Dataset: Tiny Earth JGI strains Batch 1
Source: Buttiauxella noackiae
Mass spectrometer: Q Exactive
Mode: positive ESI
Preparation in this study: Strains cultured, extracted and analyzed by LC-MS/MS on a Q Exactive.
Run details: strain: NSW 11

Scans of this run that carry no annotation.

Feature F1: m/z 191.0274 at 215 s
188.0744|0.246;
177.0107|0.086;
169.1006|0.135;
163.0215|0.125;
161.0822|0.044;
161.0328|0.047;
160.0790|0.416;
158.9998|0.087;
150.9720|0.120;
149.0265|0.048;
146.9770|0.047;
146.0630|0.316;
145.0005|0.046;
144.0838|0.074;
141.1052|0.041;
136.0785|0.119;
136.0647|0.278;
134.9993|0.043;
132.9611|0.285;
132.0836|0.048;
118.0678|0.044;
116.9886|0.335;
98.9778|1.000;
86.0987|0.097;
70.0673|0.320

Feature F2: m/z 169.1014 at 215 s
169.1007|0.061;
163.0216|0.067;
160.0791|0.302;
158.9999|0.105;
150.9721|0.054;
149.0266|0.043;
146.0632|0.136;
144.0839|0.040;
136.0786|0.047;
136.0648|0.127;
132.9612|0.188;
116.9887|0.270;
98.9779|1.000;
86.0988|0.060;
70.0673|0.179

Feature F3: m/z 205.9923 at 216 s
197.1328|0.050;
195.1171|0.079;
191.9758|0.237;
188.0748|0.360;
187.0122|0.051;
181.1011|0.049;
177.0377|0.046;
177.0110|0.104;
163.0218|0.143;
161.0331|0.053;
159.0000|0.061;
155.0848|0.056;
150.9722|0.198;
149.0267|0.065;
147.0666|0.056;
146.9772|0.066;
146.0633|0.584;
145.0007|0.078;
144.0840|0.132;
141.1054|0.069;
136.0787|0.292;
136.0649|0.598;
134.9996|0.075;
132.9613|0.440;
129.1053|0.063;
119.0218|0.057;
118.0680|0.116;
116.9888|0.447;
110.0740|0.089;
107.0518|0.065;
98.9780|1.000;
98.0626|0.049;
86.0989|0.207;
84.0832|0.079;
72.0830|0.048;
70.0674|0.612

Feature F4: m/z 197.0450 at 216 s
195.1169|0.062;
191.9756|0.205;
188.0746|0.314;
187.0120|0.049;
181.1010|0.045;
181.0326|0.044;
177.0375|0.043;
177.0108|0.113;
169.1008|0.176;
163.0216|0.161;
161.0329|0.055;
158.9998|0.074;
155.0847|0.041;
150.9720|0.166;
149.0266|0.056;
147.0664|0.044;
146.9771|0.061;
146.0631|0.444;
145.0006|0.065;
144.0839|0.105;
141.1053|0.057;
136.0785|0.183;
136.0647|0.412;
134.9994|0.069;
132.9612|0.376;
129.1051|0.046;
120.0835|0.044;
119.0217|0.046;
118.0679|0.068;
116.9886|0.427;
110.0739|0.057;
98.9778|1.000;
86.0988|0.149;
84.0831|0.056;
70.0673|0.486

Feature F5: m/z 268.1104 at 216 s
268.1101|0.081;
262.1330|0.077;
261.1294|0.537;
254.1670|0.068;
251.1560|0.173;
244.1711|0.054;
233.1340|0.052;
229.1600|0.041;
195.1175|0.065;
181.1014|0.048;
155.0852|0.107;
154.0773|0.040;
149.0269|0.051;
141.1056|0.040;
137.0822|0.045;
137.0685|0.052;
136.0789|0.558;
136.0651|1.000;
129.1055|0.128;
120.0839|0.082;
110.0742|0.226;
107.0520|0.161;
98.0628|0.107;
86.0990|0.186;
84.0833|0.162;
84.0469|0.048;
73.0492|0.043;
72.0832|0.047;
70.0675|0.851

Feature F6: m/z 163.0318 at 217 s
160.0788|0.325;
158.9996|0.142;
150.9718|0.050;
149.0263|0.046;
146.0629|0.135;
136.0783|0.044;
136.0645|0.142;
132.9610|0.190;
116.9884|0.237;
98.9777|1.000;
86.0986|0.045;
70.0672|0.130

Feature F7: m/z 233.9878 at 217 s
225.1648|0.050;
211.1489|0.049;
211.1125|0.069;
197.1330|0.062;
195.1173|0.087;
191.9760|0.200;
188.0750|0.147;
181.1013|0.065;
166.0650|0.042;
163.0219|0.046;
155.0851|0.095;
150.9724|0.094;
149.0268|0.070;
146.0634|0.132;
144.0842|0.051;
141.1055|0.101;
137.0822|0.041;
137.0683|0.052;
136.0788|0.473;
136.0650|1.000;
132.9615|0.200;
129.1054|0.099;
120.0838|0.069;
116.9889|0.074;
110.0742|0.192;
107.0520|0.129;
98.9781|0.182;
98.0627|0.089;
86.0990|0.293;
84.0833|0.145;
84.0469|0.054;
72.0831|0.062;
70.0674|0.912;
60.0465|0.045;
57.0720|0.044

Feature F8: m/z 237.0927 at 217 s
235.1241|0.045;
233.1338|0.045;
225.1649|0.044;
211.1489|0.045;
211.1126|0.057;
197.1330|0.046;
195.1174|0.100;
191.9760|0.190;
188.0750|0.118;
181.1014|0.056;
155.0851|0.093;
150.9724|0.089;
149.0269|0.057;
146.0634|0.116;
144.0842|0.045;
141.1056|0.097;
137.0684|0.052;
136.0789|0.470;
136.0651|1.000;
132.9615|0.191;
129.1054|0.102;
120.0838|0.074;
116.9889|0.057;
110.0742|0.203;
107.0520|0.134;
98.9781|0.135;
98.0628|0.083;
86.0990|0.272;
84.0833|0.144;
84.0469|0.055;
72.0831|0.063;
71.0708|0.041;
70.0675|0.943

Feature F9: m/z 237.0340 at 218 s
233.1338|0.045;
225.1647|0.045;
211.1489|0.043;
211.1126|0.056;
197.1330|0.050;
195.1174|0.050;
191.9760|0.177;
188.0750|0.110;
181.1013|0.053;
155.0851|0.084;
150.9724|0.089;
149.0268|0.067;
146.0634|0.119;
144.0841|0.044;
141.1055|0.093;
137.0682|0.054;
136.0788|0.428;
136.0650|1.000;
132.9614|0.185;
129.1054|0.090;
120.0838|0.056;
116.9888|0.043;
110.0741|0.168;
107.0519|0.118;
98.9780|0.121;
98.0627|0.073;
86.0989|0.243;
84.0833|0.129;
84.0469|0.048;
72.0831|0.054;
70.0674|0.793

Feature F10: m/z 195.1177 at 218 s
195.1168|0.049;
191.9755|0.167;
188.0745|0.297;
177.0107|0.078;
169.1007|0.128;
163.0215|0.138;
161.0328|0.048;
160.0790|0.384;
158.9998|0.068;
150.9720|0.135;
149.0265|0.053;
146.9770|0.052;
146.0631|0.422;
145.0005|0.051;
144.0838|0.100;
141.1052|0.050;
136.0785|0.156;
136.0647|0.452;
132.9611|0.335;
132.0837|0.056;
130.0680|0.041;
129.1051|0.040;
119.0216|0.042;
118.0678|0.066;
116.9886|0.332;
110.0739|0.052;
98.9778|1.000;
86.0987|0.132;
84.0831|0.048;
70.0673|0.425

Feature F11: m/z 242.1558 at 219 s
225.1647|0.043;
211.1125|0.042;
191.9759|0.101;
188.0749|0.112;
181.1012|0.045;
155.0850|0.067;
150.9723|0.051;
149.0267|0.049;
146.0633|0.110;
141.1054|0.072;
137.0683|0.052;
136.0786|0.354;
136.0649|1.000;
132.9614|0.118;
129.1053|0.077;
120.0837|0.046;
110.0741|0.144;
107.0519|0.095;
98.9780|0.081;
98.0627|0.059;
86.0989|0.166;
84.0832|0.098;
72.0830|0.040;
70.0674|0.608

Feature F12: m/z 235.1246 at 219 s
197.1329|0.042;
195.1172|0.050;
191.9759|0.125;
188.0750|0.124;
181.1013|0.041;
155.0851|0.067;
150.9723|0.069;
149.0268|0.057;
146.0634|0.125;
144.0841|0.042;
141.1055|0.077;
137.0683|0.049;
136.0788|0.391;
136.0650|1.000;
132.9614|0.151;
129.1054|0.089;
120.0838|0.056;
116.9889|0.052;
110.0741|0.166;
107.0519|0.102;
98.9780|0.129;
98.0627|0.073;
86.0989|0.229;
84.0833|0.119;
84.0469|0.046;
72.0831|0.052;
70.0674|0.782

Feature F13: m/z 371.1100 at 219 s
359.0370|0.058;
355.0781|0.143;
341.2263|0.167;
317.0883|0.085;
299.0682|0.078;
286.0164|0.051;
285.0164|0.210;
283.1120|0.074;
261.1298|0.059;
244.1713|0.172;
244.1351|0.166;
231.1298|0.051;
229.1603|0.218;
226.1604|0.061;
183.1538|0.067;
156.0806|0.080;
149.0270|0.083;
147.1164|0.100;
147.0800|0.051;
136.0791|0.084;
136.0652|0.097;
130.0896|0.057;
129.1056|0.460;
120.0840|0.061;
116.0737|0.067;
115.0897|0.071;
110.0743|0.303;
103.0783|0.079;
98.9782|0.060;
91.0601|0.300;
86.0991|0.285;
84.0834|0.441;
84.0470|0.077;
73.0493|0.277;
72.0832|0.138;
70.0676|1.000

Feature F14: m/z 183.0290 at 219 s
177.0105|0.051;
169.1004|0.118;
163.0213|0.106;
161.0821|0.060;
160.0788|0.503;
158.9996|0.099;
150.9719|0.086;
149.0264|0.042;
146.9768|0.041;
146.0629|0.252;
144.0837|0.058;
136.0783|0.095;
136.0645|0.340;
132.9610|0.249;
132.0835|0.045;
116.9885|0.276;
98.9777|1.000;
86.0987|0.080;
70.0672|0.265

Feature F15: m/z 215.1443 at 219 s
211.1123|0.046;
197.1329|0.048;
195.1172|0.072;
191.9758|0.189;
188.0748|0.349;
187.0123|0.046;
181.1012|0.052;
177.0111|0.064;
170.0639|0.046;
163.0218|0.086;
155.0850|0.057;
150.9723|0.168;
149.0268|0.063;
147.0666|0.068;
146.9773|0.059;
146.0633|0.712;
145.0008|0.084;
144.0841|0.161;
141.1054|0.073;
137.0683|0.055;
136.0787|0.323;
136.0649|1.000;
134.9996|0.041;
132.9614|0.363;
129.1053|0.079;
120.0837|0.048;
118.0681|0.156;
116.9888|0.266;
110.0741|0.125;
107.0519|0.071;
98.9780|0.650;
98.0627|0.052;
86.0989|0.226;
84.0832|0.090;
72.0831|0.051;
70.0674|0.691

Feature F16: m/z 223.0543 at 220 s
211.1122|0.047;
197.1327|0.050;
195.1170|0.075;
191.9757|0.179;
188.0747|0.374;
181.1011|0.045;
170.0637|0.050;
163.0217|0.053;
155.0848|0.067;
150.9721|0.130;
149.0266|0.053;
147.0665|0.053;
146.9771|0.043;
146.0632|0.686;
145.0007|0.052;
144.0839|0.161;
141.1053|0.070;
137.0681|0.054;
136.0786|0.327;
136.0648|1.000;
132.9613|0.280;
129.1052|0.077;
120.0836|0.051;
118.0679|0.171;
116.9887|0.127;
110.0740|0.120;
107.0518|0.078;
98.9779|0.314;
98.0626|0.052;
86.0988|0.196;
84.0831|0.086;
72.0830|0.041;
70.0673|0.625

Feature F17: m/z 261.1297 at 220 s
261.1294|0.309;
251.1559|0.160;
155.0852|0.049;
137.0683|0.054;
136.0789|0.274;
136.0651|1.000;
129.1055|0.065;
120.0839|0.042;
110.0742|0.144;
107.0520|0.080;
98.0628|0.048;
86.0990|0.112;
84.0833|0.079;
70.0675|0.458

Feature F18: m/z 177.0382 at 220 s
169.1005|0.096;
163.0214|0.079;
161.0822|0.053;
160.0789|0.445;
158.9997|0.095;
150.9719|0.064;
149.0264|0.044;
146.0630|0.190;
144.0837|0.047;
136.0783|0.063;
136.0646|0.285;
132.9610|0.189;
116.9885|0.232;
98.9777|1.000;
86.0987|0.067;
70.0672|0.223

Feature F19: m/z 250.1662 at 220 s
191.9759|0.063;
155.0851|0.057;
141.1054|0.055;
137.0682|0.054;
136.0787|0.326;
136.0650|1.000;
132.9614|0.047;
129.1053|0.072;
120.0838|0.044;
110.0741|0.154;
107.0519|0.093;
98.9780|0.044;
98.0627|0.053;
86.0989|0.149;
84.0833|0.093;
70.0674|0.547

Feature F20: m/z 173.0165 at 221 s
169.1006|0.082;
163.0215|0.069;
161.0823|0.044;
160.0790|0.462;
158.9998|0.105;
150.9720|0.050;
149.0265|0.042;
146.0631|0.165;
144.0838|0.044;
136.0785|0.050;
136.0647|0.290;
132.9611|0.169;
116.9886|0.183;
98.9778|1.000;
86.0988|0.061;
70.0673|0.223

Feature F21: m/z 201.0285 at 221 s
197.1324|0.045;
195.1168|0.062;
191.9755|0.219;
189.0778|0.048;
188.0744|0.417;
187.0119|0.050;
181.1009|0.049;
177.0107|0.085;
173.9645|0.045;
169.1006|0.185;
163.0215|0.132;
161.0328|0.053;
158.9997|0.072;
155.0846|0.048;
150.9720|0.153;
149.0265|0.054;
147.0663|0.055;
146.9770|0.056;
146.0630|0.618;
145.0005|0.067;
144.0838|0.134;
141.1051|0.065;
137.0680|0.053;
136.0783|0.220;
136.0647|1.000;
134.9994|0.045;
132.9611|0.355;
129.1051|0.053;
118.0678|0.095;
116.9886|0.338;
110.0739|0.081;
107.0516|0.045;
98.9778|0.955;
86.0987|0.164;
84.0831|0.062;
70.0673|0.567

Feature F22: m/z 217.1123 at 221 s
191.9758|0.106;
188.0749|0.219;
163.0219|0.046;
150.9723|0.084;
147.0666|0.040;
146.0634|0.491;
145.0008|0.048;
144.0841|0.107;
141.1055|0.048;
137.0683|0.053;
136.0787|0.196;
136.0649|1.000;
132.9614|0.205;
129.1053|0.050;
118.0681|0.114;
116.9888|0.139;
110.0741|0.091;
107.0519|0.047;
98.9780|0.355;
86.0989|0.142;
84.0832|0.064;
70.0674|0.477

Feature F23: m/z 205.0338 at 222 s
195.1168|0.053;
191.9755|0.162;
188.0745|0.310;
177.0107|0.069;
169.1007|0.068;
163.0215|0.108;
161.0328|0.042;
158.9997|0.050;
155.0846|0.042;
150.9720|0.131;
149.0264|0.042;
147.0663|0.045;
146.9770|0.045;
146.0630|0.505;
145.0005|0.052;
144.0838|0.112;
141.1052|0.050;
137.0679|0.051;
136.0783|0.199;
136.0647|1.000;
132.9612|0.281;
129.1051|0.045;
118.0678|0.090;
116.9886|0.265;
110.0739|0.066;
98.9778|0.712;
86.0987|0.130;
84.0831|0.051;
70.0673|0.429

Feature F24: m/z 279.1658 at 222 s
268.1099|0.071;
261.1291|0.151;
251.1557|0.090;
137.0683|0.054;
136.0786|0.181;
136.0650|1.000;
129.1054|0.046;
110.0741|0.107;
107.0519|0.056;
86.0989|0.070;
84.0833|0.060;
70.0674|0.314

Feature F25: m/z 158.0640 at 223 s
146.0629|0.115;
136.0646|0.356;
132.9610|0.148;
116.9885|0.183;
98.9777|1.000;
70.0672|0.143

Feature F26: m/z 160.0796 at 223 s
160.0793|0.569;
150.9722|0.051;
149.0267|0.040;
146.0633|0.154;
144.0840|0.047;
136.0649|0.394;
132.9613|0.169;
116.9888|0.286;
98.9780|1.000;
86.0989|0.050;
70.0674|0.157

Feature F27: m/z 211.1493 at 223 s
191.9755|0.102;
188.0745|0.244;
163.0215|0.073;
150.9720|0.085;
146.0630|0.440;
145.0005|0.041;
144.0838|0.105;
137.0680|0.048;
136.0783|0.143;
136.0647|1.000;
132.9612|0.190;
118.0678|0.078;
116.9886|0.133;
110.0739|0.064;
98.9778|0.410;
86.0987|0.104;
84.0831|0.043;
70.0673|0.300

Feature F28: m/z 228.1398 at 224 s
195.1171|0.043;
191.9758|0.092;
188.0748|0.091;
150.9722|0.066;
146.0633|0.088;
141.1053|0.045;
137.0681|0.048;
136.0785|0.190;
136.0648|1.000;
132.9613|0.133;
129.1053|0.048;
116.9888|0.068;
110.0740|0.098;
107.0518|0.053;
98.9780|0.171;
86.0989|0.133;
84.0832|0.062;
70.0674|0.417

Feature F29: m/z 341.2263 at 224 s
341.2262|0.078;
317.0884|0.060;
299.0682|0.076;
285.0164|0.126;
261.1295|0.053;
244.1713|0.084;
244.1349|0.152;
231.1297|0.071;
229.1602|0.186;
226.1604|0.047;
195.1176|0.044;
183.1537|0.059;
156.0805|0.087;
149.0270|0.062;
147.1164|0.063;
147.0800|0.046;
136.0790|0.110;
136.0651|0.182;
130.0896|0.049;
130.0684|0.074;
129.1055|0.408;
120.0839|0.069;
116.0737|0.067;
115.0897|0.061;
112.0900|0.045;
110.0743|0.337;
103.0782|0.074;
98.9870|0.043;
98.9781|0.089;
91.0601|0.174;
86.0991|0.279;
84.0834|0.439;
84.0470|0.074;
73.0492|0.176;
72.0832|0.135;
70.0675|1.000

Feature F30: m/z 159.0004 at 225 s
158.9997|0.136;
146.0630|0.157;
144.0837|0.046;
136.0784|0.044;
136.0646|0.105;
132.9610|0.159;
116.9885|0.162;
98.9777|1.000;
86.0987|0.041;
70.0672|0.159

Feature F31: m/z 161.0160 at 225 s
158.9997|0.138;
146.0630|0.159;
144.0838|0.048;
136.0784|0.044;
136.0646|0.084;
132.9611|0.149;
116.9885|0.149;
98.9777|1.000;
70.0672|0.155

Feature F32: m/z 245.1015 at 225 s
242.1916|0.070;
233.1337|0.051;
231.1290|0.057;
229.1597|0.059;
225.1647|0.081;
223.1602|0.052;
211.1125|0.049;
197.1329|0.045;
195.1172|0.046;
191.9759|0.128;
188.0749|0.162;
181.1013|0.094;
178.1380|0.059;
166.0649|0.075;
158.0637|0.045;
155.0850|0.096;
150.9723|0.065;
149.0267|0.062;
146.0634|0.160;
144.0841|0.064;
141.1055|0.098;
137.0821|0.049;
136.0788|0.560;
136.0650|0.732;
132.9614|0.144;
129.1053|0.139;
120.0837|0.083;
110.0741|0.297;
107.0519|0.167;
98.9780|0.096;
98.0627|0.084;
86.0989|0.275;
84.0832|0.163;
84.0468|0.055;
72.0831|0.062;
70.0674|1.000

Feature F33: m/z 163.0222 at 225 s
163.0215|0.057;
161.0823|0.048;
160.0790|0.441;
158.9998|0.120;
146.0631|0.161;
144.0838|0.044;
136.0785|0.043;
136.0647|0.070;
132.9611|0.154;
116.9886|0.146;
98.9778|1.000;
86.0988|0.056;
70.0673|0.218

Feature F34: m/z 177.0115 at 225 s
169.1004|0.180;
163.0213|0.087;
161.0821|0.076;
160.0788|0.647;
158.9996|0.118;
150.9718|0.061;
149.0263|0.048;
146.0629|0.272;
144.0836|0.068;
136.0784|0.080;
136.0645|0.079;
132.9610|0.211;
132.0835|0.050;
118.0677|0.045;
116.9885|0.244;
98.9777|1.000;
86.0986|0.067;
70.0672|0.285

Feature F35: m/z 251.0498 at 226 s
242.1916|0.066;
233.1337|0.051;
231.1292|0.053;
229.1598|0.058;
225.1648|0.088;
223.1603|0.051;
211.1125|0.042;
195.1172|0.049;
191.9759|0.085;
187.1120|0.049;
181.1013|0.076;
178.1380|0.064;
166.0649|0.077;
156.0802|0.042;
155.0851|0.095;
149.0268|0.048;
141.1054|0.073;
137.0821|0.050;
136.0788|0.586;
136.0650|0.366;
132.9614|0.067;
129.1053|0.132;
120.0837|0.075;
110.0741|0.314;
107.0519|0.163;
98.9780|0.054;
98.0627|0.086;
86.0989|0.261;
84.0832|0.155;
84.0469|0.052;
73.0491|0.044;
72.0831|0.056;
71.0708|0.042;
70.0674|1.000

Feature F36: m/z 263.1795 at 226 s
261.1292|0.555;
254.1668|0.040;
252.1596|0.052;
251.1558|0.397;
242.1917|0.061;
233.1339|0.049;
231.1292|0.049;
229.1599|0.052;
225.1649|0.075;
223.1604|0.048;
195.1174|0.045;
191.9760|0.047;
187.1121|0.043;
181.1014|0.066;
178.1380|0.069;
166.0650|0.066;
155.0851|0.098;
149.0268|0.043;
141.1055|0.050;
137.0822|0.046;
136.0789|0.579;
136.0651|0.367;
129.1054|0.132;
120.0838|0.075;
110.0742|0.331;
107.0520|0.169;
98.9780|0.042;
98.0627|0.093;
86.0989|0.242;
84.0833|0.164;
84.0469|0.051;
72.0831|0.051;
71.0708|0.043;
70.0674|1.000

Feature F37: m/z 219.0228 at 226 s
211.1124|0.046;
197.1328|0.050;
195.1171|0.067;
191.9757|0.178;
189.0781|0.053;
188.0748|0.503;
181.1012|0.070;
177.0110|0.042;
170.0638|0.060;
166.0648|0.048;
163.0217|0.057;
155.0849|0.067;
150.9722|0.130;
149.0267|0.048;
147.0666|0.085;
146.9772|0.040;
146.0633|1.000;
145.0007|0.065;
144.0840|0.233;
141.1054|0.073;
136.0787|0.378;
136.0649|0.231;
132.9613|0.304;
129.1053|0.090;
120.0837|0.052;
118.0680|0.225;
116.9888|0.141;
110.0740|0.158;
107.0518|0.090;
98.9780|0.347;
98.0627|0.051;
86.0989|0.238;
84.0832|0.097;
72.0830|0.047;
70.0674|0.753

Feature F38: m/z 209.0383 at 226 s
197.1328|0.054;
195.1170|0.065;
191.9757|0.196;
189.0780|0.064;
188.0747|0.537;
181.1011|0.076;
177.0109|0.063;
170.0638|0.062;
163.0217|0.133;
161.0330|0.043;
158.9999|0.044;
155.0848|0.060;
150.9721|0.159;
149.0266|0.055;
147.0665|0.097;
146.9771|0.057;
146.0632|1.000;
145.0007|0.068;
144.0840|0.224;
141.1054|0.067;
136.0787|0.343;
136.0649|0.215;
134.9995|0.044;
132.9613|0.379;
129.1052|0.075;
120.0836|0.044;
118.0679|0.193;
116.9887|0.303;
110.0740|0.133;
107.0518|0.074;
98.9779|0.798;
98.0626|0.042;
86.0988|0.212;
84.0832|0.084;
72.0830|0.045;
70.0673|0.678

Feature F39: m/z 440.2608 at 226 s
359.0372|0.086;
299.0687|0.084;
283.1122|0.122;
261.1296|0.058;
244.1710|0.053;
244.1468|0.078;
244.1352|0.396;
231.1298|0.065;
229.1603|0.276;
227.1197|0.100;
205.1023|0.053;
203.1078|0.045;
188.0753|0.047;
187.1124|0.235;
183.1539|0.054;
167.0597|0.074;
156.0807|0.072;
149.0486|0.047;
149.0271|0.070;
147.0801|0.111;
136.0792|0.101;
136.0652|0.057;
130.0685|0.048;
129.1056|0.538;
120.0840|0.058;
116.0738|0.046;
115.0897|0.071;
110.0743|0.291;
91.0601|0.089;
86.0991|0.203;
84.0834|0.396;
84.0470|0.078;
73.0493|0.081;
72.0833|0.129;
71.0710|0.046;
70.0676|1.000

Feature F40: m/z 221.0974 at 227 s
211.1124|0.044;
197.1328|0.056;
195.1171|0.065;
191.9757|0.176;
189.0781|0.055;
188.0747|0.468;
181.1012|0.068;
170.0638|0.065;
166.0648|0.057;
163.0217|0.052;
155.0848|0.078;
150.9722|0.130;
149.0267|0.047;
147.0666|0.086;
146.0632|1.000;
145.0007|0.062;
144.0840|0.233;
141.1054|0.072;
136.0787|0.426;
136.0649|0.229;
132.9613|0.294;
129.1052|0.091;
120.0836|0.059;
118.0680|0.261;
116.9887|0.121;
110.0740|0.192;
107.0518|0.107;
98.9779|0.326;
98.0626|0.062;
86.0989|0.251;
84.0832|0.113;
84.0468|0.040;
72.0830|0.055;
70.0674|0.850
